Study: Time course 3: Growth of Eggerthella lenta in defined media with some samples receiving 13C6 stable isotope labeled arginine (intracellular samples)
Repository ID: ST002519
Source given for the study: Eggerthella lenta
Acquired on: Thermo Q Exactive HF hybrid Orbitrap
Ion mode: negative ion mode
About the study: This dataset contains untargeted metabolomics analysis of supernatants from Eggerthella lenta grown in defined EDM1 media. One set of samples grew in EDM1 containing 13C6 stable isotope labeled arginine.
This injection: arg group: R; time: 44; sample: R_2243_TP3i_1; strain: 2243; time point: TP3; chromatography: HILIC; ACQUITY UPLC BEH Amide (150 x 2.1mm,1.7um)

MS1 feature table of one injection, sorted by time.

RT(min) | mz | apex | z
1.03 | 145.942 | 1.7e5 | -
1.03 | 129.936 | 1.6e5 | -
1.03 | 98.939 | 1.5e5 | -
1.03 | 163.913 | 1.4e5 | -
1.03 | 225.898 | 1.1e5 | -
1.03 | 122.894 | 1.0e5 | -
1.03 | 228.905 | 9.4e4 | -
1.03 | 211.915 | 9.0e4 | -
1.03 | 89.926 | 8.8e4 | -
1.03 | 182.920 | 7.8e4 | -
1.03 | 98.949 | 6.9e4 | -
1.03 | 249.922 | 6.9e4 | -
1.03 | 269.213 | 6.5e4 | -
1.03 | 257.857 | 5.7e4 | -
1.03 | 88.040 | 5.7e4 | -
1.03 | 290.854 | 5.5e4 | -
1.03 | 265.912 | 5.3e4 | -
1.03 | 149.913 | 4.0e4 | -
1.03 | 379.866 | 3.7e4 | -
1.03 | 205.923 | 3.3e4 | -
1.03 | 383.848 | 2.7e4 | -
1.04 | 194.924 | 2.1e5 | -
1.04 | 148.919 | 1.8e5 | -
1.04 | 272.039 | 6.7e4 | -
1.04 | 152.035 | 6.2e4 | -
1.04 | 174.088 | 5.2e4 | -
1.04 | 180.919 | 5.1e4 | -
1.04 | 114.056 | 4.5e4 | -
1.04 | 87.925 | 3.8e4 | -
1.04 | 241.181 | 3.8e4 | -
1.04 | 348.860 | 3.7e4 | -
1.04 | 124.891 | 2.8e4 | -
1.04 | 193.911 | 2.8e4 | -
1.04 | 222.914 | 2.5e4 | -
1.04 | 365.850 | 2.5e4 | -
1.04 | 218.877 | 2.0e4 | -
1.05 | 164.072 | 2.1e5 | 1
1.05 | 212.885 | 1.7e5 | -
1.05 | 321.211 | 1.7e5 | -
1.05 | 168.989 | 1.6e5 | -
1.05 | 249.150 | 1.5e5 | -
1.05 | 229.937 | 1.5e5 | -
1.05 | 239.093 | 1.3e5 | -
1.05 | 159.887 | 1.2e5 | -
1.05 | 240.911 | 1.1e5 | -
1.05 | 198.033 | 1.0e5 | -
1.05 | 213.150 | 9.7e4 | -
1.05 | 212.979 | 8.1e4 | -
1.05 | 338.860 | 7.9e4 | -
1.05 | 349.868 | 7.9e4 | -
1.05 | 341.270 | 7.3e4 | -
1.05 | 170.884 | 7.2e4 | -
1.05 | 297.171 | 7.1e4 | -
1.05 | 390.871 | 7.1e4 | -
1.05 | 439.110 | 7.0e4 | -
1.05 | 230.967 | 6.9e4 | -
1.05 | 283.192 | 6.8e4 | -
1.05 | 323.150 | 6.6e4 | -
1.05 | 173.105 | 6.2e4 | -
1.05 | 186.898 | 6.1e4 | -
1.05 | 188.942 | 6.0e4 | -
1.05 | 183.005 | 5.8e4 | -
1.05 | 213.917 | 5.7e4 | -
1.05 | 307.856 | 5.0e4 | -
1.05 | 84.991 | 4.9e4 | -
1.05 | 277.145 | 4.5e4 | -
1.05 | 297.244 | 4.3e4 | -
1.05 | 60.475 | 4.2e4 | -
1.05 | 311.223 | 4.0e4 | -
1.05 | 199.887 | 3.9e4 | -
1.05 | 321.872 | 3.7e4 | -
1.05 | 138.860 | 3.6e4 | -
1.05 | 211.098 | 3.6e4 | -
1.05 | 172.958 | 3.6e4 | -
1.05 | 60.476 | 3.5e4 | -
1.05 | 258.081 | 3.4e4 | -
1.05 | 334.864 | 3.1e4 | -
1.05 | 360.882 | 3.1e4 | -
1.05 | 246.928 | 3.0e4 | -
1.05 | 340.855 | 3.0e4 | -
1.05 | 157.931 | 2.9e4 | -
1.05 | 335.862 | 2.8e4 | -
1.05 | 153.900 | 2.8e4 | -
1.05 | 353.850 | 2.6e4 | -
1.05 | 150.934 | 1.8e4 | -
1.05 | 351.868 | 1.7e4 | -
1.05 | 188.904 | 1.7e4 | -
1.05 | 63.962 | 1.7e4 | -
1.06 | 228.970 | 2.2e5 | -
1.06 | 140.986 | 9.8e4 | -
1.06 | 313.239 | 9.8e4 | -
1.06 | 209.155 | 9.5e4 | -
1.06 | 241.109 | 8.6e4 | -
1.06 | 197.890 | 7.0e4 | -
1.06 | 199.134 | 6.5e4 | -
1.06 | 366.858 | 6.1e4 | -
1.06 | 180.900 | 5.5e4 | -
1.06 | 202.929 | 5.1e4 | -
1.06 | 265.228 | 5.0e4 | -
1.06 | 213.016 | 4.9e4 | -
1.06 | 269.176 | 4.3e4 | -
1.06 | 186.934 | 4.1e4 | -
1.06 | 148.939 | 3.7e4 | -
1.06 | 337.206 | 3.7e4 | -
1.06 | 73.295 | 3.6e4 | -
1.06 | 73.297 | 3.4e4 | -
1.06 | 118.030 | 3.3e4 | -
1.06 | 148.044 | 3.3e4 | -
1.06 | 141.002 | 3.2e4 | -
1.06 | 480.113 | 3.2e4 | -
1.06 | 174.956 | 3.0e4 | -
1.06 | 185.948 | 2.9e4 | -
1.06 | 196.922 | 2.6e4 | -
1.06 | 98.907 | 2.4e4 | -
1.06 | 361.167 | 2.3e4 | -
1.07 | 185.082 | 1.7e5 | -
1.07 | 127.040 | 1.4e5 | -
1.07 | 204.103 | 1.1e5 | -
1.07 | 233.930 | 1.0e5 | -
1.07 | 298.943 | 7.5e4 | -
1.07 | 241.145 | 7.2e4 | -
1.07 | 91.019 | 6.3e4 | -
1.07 | 255.160 | 6.0e4 | -
1.07 | 350.126 | 4.7e4 | -
1.07 | 257.213 | 3.9e4 | -
1.07 | 207.931 | 3.5e4 | -
1.07 | 219.846 | 3.2e4 | -
1.07 | 339.839 | 2.8e4 | -
1.07 | 114.020 | 2.7e4 | -
1.07 | 378.157 | 2.7e4 | -
1.07 | 279.164 | 2.5e4 | -
1.07 | 148.943 | 2.1e4 | -
1.07 | 182.897 | 1.9e4 | -
1.07 | 428.069 | 1.7e4 | -
1.07 | 162.056 | 1.7e4 | -
1.07 | 182.989 | 1.5e4 | -
1.08 | 255.822 | 1.6e5 | -
1.08 | 257.819 | 1.5e5 | -
1.08 | 89.025 | 1.2e5 | -
1.08 | 109.030 | 1.1e5 | -
1.08 | 191.855 | 1.0e5 | -
1.08 | 141.868 | 8.5e4 | -
1.08 | 185.866 | 6.4e4 | -
1.08 | 117.056 | 4.1e4 | -
1.08 | 204.932 | 3.8e4 | -
1.08 | 285.244 | 2.8e4 | -
1.08 | 221.903 | 2.8e4 | -
1.08 | 188.895 | 1.9e4 | -
1.08 | 203.104 | 1.9e4 | -
1.08 | 391.871 | 1.6e4 | -
1.09 | 407.169 | 1.4e5 | -
1.09 | 223.098 | 6.0e4 | -
1.09 | 135.045 | 4.9e4 | -
1.09 | 227.129 | 4.2e4 | -
1.09 | 141.031 | 3.7e4 | -
1.09 | 559.334 | 3.3e4 | -
1.09 | 243.197 | 2.7e4 | -
1.09 | 418.040 | 2.3e4 | -
1.11 | 423.164 | 1.4e5 | -
1.11 | 239.129 | 7.5e4 | -
1.11 | 199.098 | 4.4e4 | -
1.11 | 269.139 | 4.2e4 | -
1.11 | 285.207 | 3.2e4 | -
1.11 | 108.936 | 3.1e4 | -
1.12 | 66.287 | 1.8e5 | -
1.12 | 426.968 | 1.7e5 | -
1.12 | 531.304 | 1.5e5 | -
1.12 | 66.289 | 1.4e5 | -
1.12 | 411.078 | 1.1e5 | -
1.12 | 182.874 | 9.8e4 | -
1.12 | 452.082 | 9.5e4 | -
1.12 | 243.160 | 9.4e4 | -
1.12 | 96.970 | 8.3e4 | -
1.12 | 381.232 | 6.4e4 | -
1.12 | 79.958 | 5.2e4 | -
1.12 | 215.129 | 3.6e4 | -
1.13 | 233.890 | 2.0e5 | -
1.13 | 401.886 | 1.9e5 | -
1.13 | 288.884 | 1.9e5 | -
1.13 | 210.867 | 1.9e5 | -
1.13 | 218.817 | 1.6e5 | -
1.13 | 210.060 | 1.4e5 | -
1.13 | 281.143 | 1.3e5 | -
1.13 | 220.814 | 1.2e5 | -
1.13 | 353.201 | 1.2e5 | -
1.13 | 261.865 | 9.3e4 | -
1.13 | 212.864 | 8.4e4 | -
1.13 | 96.960 | 7.5e4 | -
1.13 | 307.158 | 4.6e4 | -
1.13 | 215.074 | 3.5e4 | -
1.13 | 96.009 | 3.4e4 | -
1.14 | 129.056 | 2.1e5 | -
1.14 | 398.887 | 1.9e5 | -
1.14 | 228.161 | 1.8e5 | -
1.14 | 241.914 | 1.8e5 | -
1.14 | 130.051 | 1.6e5 | -
1.14 | 98.025 | 1.4e5 | -
1.14 | 273.827 | 9.7e4 | -
1.14 | 347.890 | 8.9e4 | -
1.14 | 293.005 | 7.7e4 | -
1.14 | 183.848 | 7.1e4 | -
1.14 | 75.009 | 6.9e4 | -
1.14 | 429.860 | 6.4e4 | -
1.14 | 228.070 | 6.4e4 | -
1.14 | 288.900 | 5.7e4 | -
1.14 | 231.885 | 4.9e4 | -
1.14 | 397.890 | 4.8e4 | -
1.14 | 283.856 | 4.5e4 | -
1.14 | 137.024 | 4.4e4 | -
1.14 | 278.828 | 3.9e4 | -
1.14 | 103.040 | 3.8e4 | -
1.14 | 158.991 | 3.4e4 | -
1.14 | 159.086 | 3.4e4 | -
1.15 | 144.067 | 2.2e5 | -
1.15 | 195.811 | 2.0e5 | -
1.15 | 130.944 | 1.7e5 | -
1.15 | 156.013 | 1.4e5 | -
1.15 | 199.805 | 1.4e5 | -
1.15 | 87.009 | 8.6e4 | -
1.15 | 222.830 | 8.1e4 | -
1.15 | 275.824 | 7.6e4 | -
1.15 | 156.067 | 7.3e4 | -
1.15 | 186.002 | 6.6e4 | -
1.15 | 154.974 | 3.6e4 | -
1.15 | 187.098 | 3.6e4 | -
1.15 | 214.081 | 3.1e4 | -
1.15 | 110.025 | 3.1e4 | -
1.15 | 184.007 | 2.8e4 | -
1.16 | 102.020 | 1.5e5 | -
1.16 | 333.839 | 1.5e5 | -
1.16 | 257.819 | 1.4e5 | -
1.16 | 255.822 | 1.4e5 | -
1.16 | 296.892 | 1.2e5 | -
1.16 | 112.648 | 1.2e5 | -
1.16 | 335.836 | 1.2e5 | -
1.16 | 212.911 | 1.1e5 | -
1.16 | 192.067 | 9.5e4 | -
1.16 | 341.898 | 8.3e4 | -
1.16 | 212.883 | 7.3e4 | -
1.16 | 342.897 | 6.2e4 | -
1.16 | 259.816 | 5.6e4 | -
1.16 | 180.973 | 5.5e4 | -
1.16 | 263.882 | 5.2e4 | -
1.16 | 68.014 | 4.8e4 | -
1.16 | 264.935 | 4.7e4 | -
1.16 | 260.917 | 4.6e4 | -
1.16 | 129.019 | 4.4e4 | -
1.16 | 88.004 | 4.3e4 | -
1.16 | 131.071 | 3.7e4 | -
1.16 | 119.054 | 3.3e4 | -
1.16 | 73.030 | 2.9e4 | -
1.17 | 258.916 | 2.1e5 | -
1.17 | 112.978 | 2.1e5 | -
1.17 | 112.995 | 1.7e5 | -
1.17 | 326.904 | 1.7e5 | -
1.17 | 318.871 | 1.6e5 | -
1.17 | 238.858 | 1.3e5 | -
1.17 | 240.856 | 9.0e4 | -
1.17 | 530.866 | 6.0e4 | -
1.17 | 123.009 | 4.7e4 | -
1.17 | 99.009 | 4.6e4 | -
1.17 | 202.998 | 3.6e4 | -
1.17 | 360.858 | 2.8e4 | -
1.17 | 340.855 | 2.3e4 | -
1.18 | 214.145 | 1.1e5 | -
1.18 | 90.988 | 4.5e4 | -
1.19 | 290.901 | 1.3e5 | -
1.19 | 316.909 | 6.2e4 | -
1.19 | 212.021 | 4.5e4 | -
1.19 | 205.923 | 4.5e4 | -
1.19 | 291.899 | 4.3e4 | -
1.19 | 190.882 | 4.2e4 | -
1.19 | 246.903 | 3.7e4 | -
1.19 | 258.081 | 3.7e4 | -
1.19 | 247.893 | 3.6e4 | -
1.19 | 307.856 | 3.0e4 | -
1.19 | 110.976 | 2.9e4 | -
1.19 | 148.943 | 2.7e4 | -
1.19 | 266.879 | 2.7e4 | -
1.19 | 73.225 | 2.5e4 | -
1.20 | 141.868 | 8.9e4 | -
1.20 | 173.104 | 8.4e4 | -
1.20 | 348.860 | 3.4e4 | -
1.20 | 195.103 | 2.2e4 | -
1.20 | 355.851 | 1.8e4 | -
1.21 | 226.909 | 4.2e4 | -
1.21 | 353.849 | 3.8e4 | -
1.21 | 221.903 | 2.4e4 | -
1.21 | 493.820 | 2.0e4 | -
1.22 | 276.067 | 7.4e4 | -
1.22 | 386.842 | 4.8e4 | -
1.22 | 213.113 | 3.2e4 | -
1.22 | 218.876 | 1.9e4 | -
1.22 | 157.087 | 1.7e4 | -
1.23 | 336.859 | 2.0e5 | -
1.23 | 248.922 | 2.0e5 | -
1.23 | 134.865 | 1.8e5 | -
1.23 | 212.885 | 1.8e5 | -
1.23 | 163.929 | 1.5e5 | -
1.23 | 117.929 | 1.2e5 | -
1.23 | 170.884 | 1.1e5 | -
1.23 | 180.900 | 1.1e5 | -
1.23 | 122.894 | 9.7e4 | -
1.23 | 197.890 | 9.6e4 | -
1.23 | 169.087 | 9.5e4 | -
1.23 | 199.098 | 8.6e4 | -
1.23 | 61.979 | 8.4e4 | -
1.23 | 221.082 | 7.8e4 | -
1.23 | 313.239 | 7.3e4 | -
1.23 | 174.956 | 6.6e4 | -
1.23 | 181.087 | 6.5e4 | -
1.23 | 143.865 | 5.8e4 | -
1.23 | 191.928 | 5.5e4 | -
1.23 | 125.097 | 4.8e4 | -
1.23 | 192.933 | 4.6e4 | -
1.23 | 209.919 | 4.2e4 | -
1.23 | 124.891 | 4.1e4 | -
1.23 | 100.954 | 3.9e4 | -
1.23 | 161.914 | 3.8e4 | -
1.23 | 339.839 | 3.6e4 | -
1.23 | 60.475 | 3.6e4 | -
1.23 | 153.900 | 3.5e4 | -
1.23 | 213.883 | 3.1e4 | -
1.23 | 360.881 | 3.1e4 | -
1.23 | 91.055 | 3.0e4 | -
1.23 | 149.913 | 2.9e4 | -
1.23 | 193.911 | 2.8e4 | -
1.23 | 60.476 | 2.6e4 | -
1.23 | 340.837 | 2.6e4 | -
1.23 | 98.907 | 2.4e4 | -
1.23 | 161.885 | 2.4e4 | -
1.23 | 194.906 | 2.1e4 | -
1.23 | 63.993 | 1.8e4 | -
1.23 | 216.872 | 1.7e4 | -
1.23 | 165.075 | 1.7e4 | -
1.23 | 62.985 | 1.6e4 | -
1.23 | 150.935 | 1.5e4 | -
1.24 | 240.911 | 2.0e5 | -
1.24 | 144.943 | 1.9e5 | -
1.24 | 146.966 | 1.8e5 | -
1.24 | 140.986 | 1.7e5 | -
1.24 | 86.000 | 1.1e5 | -
1.24 | 349.867 | 1.1e5 | -
1.24 | 191.932 | 1.0e5 | -
1.24 | 191.855 | 1.0e5 | -
1.24 | 240.902 | 9.5e4 | -
1.24 | 103.920 | 8.2e4 | -
1.24 | 61.997 | 7.9e4 | -
1.24 | 186.898 | 7.6e4 | -
1.24 | 147.939 | 7.0e4 | -
1.24 | 366.857 | 6.3e4 | -
1.24 | 147.942 | 6.0e4 | -
1.24 | 185.866 | 5.9e4 | -
1.24 | 136.910 | 5.9e4 | -
1.24 | 190.977 | 5.5e4 | -
1.24 | 165.023 | 5.5e4 | -
1.24 | 143.071 | 5.3e4 | -
1.24 | 114.934 | 4.7e4 | -
1.24 | 213.917 | 3.8e4 | -
1.24 | 227.129 | 3.8e4 | -
1.24 | 135.045 | 3.7e4 | -
1.24 | 321.872 | 3.6e4 | -
1.24 | 334.864 | 3.4e4 | -
1.24 | 274.166 | 3.3e4 | -
1.24 | 182.897 | 3.2e4 | -
1.24 | 87.925 | 3.0e4 | -
1.24 | 186.934 | 3.0e4 | -
1.24 | 199.887 | 2.9e4 | -
1.24 | 201.150 | 2.9e4 | -
1.24 | 180.919 | 2.9e4 | -
1.24 | 131.083 | 2.8e4 | -
1.24 | 98.949 | 2.8e4 | -
1.24 | 212.063 | 2.8e4 | -
1.24 | 249.922 | 2.5e4 | -
1.24 | 202.929 | 2.2e4 | -
1.24 | 118.030 | 2.2e4 | -
1.24 | 95.025 | 2.0e4 | -
1.24 | 276.018 | 1.9e4 | -
1.24 | 228.905 | 1.9e4 | -
1.24 | 222.914 | 1.9e4 | -
1.24 | 356.829 | 1.7e4 | -
1.24 | 138.020 | 1.6e4 | -
1.24 | 218.964 | 1.5e4 | -
1.26 | 159.103 | 1.9e5 | -
1.26 | 185.082 | 1.9e5 | -
1.26 | 264.948 | 1.7e5 | -
1.26 | 187.134 | 7.7e4 | -
1.26 | 197.082 | 7.7e4 | -
1.26 | 211.098 | 4.9e4 | -
1.26 | 159.887 | 4.0e4 | -
1.26 | 118.927 | 2.8e4 | -
1.26 | 94.981 | 2.3e4 | -
1.26 | 204.932 | 2.0e4 | -
1.26 | 162.983 | 1.9e4 | -
1.26 | 383.848 | 1.4e4 | -
1.26 | 65.014 | 1.3e4 | -
1.27 | 173.118 | 1.9e5 | -
1.27 | 119.017 | 1.1e5 | -
1.27 | 257.176 | 5.2e4 | -
1.27 | 130.059 | 5.1e4 | -
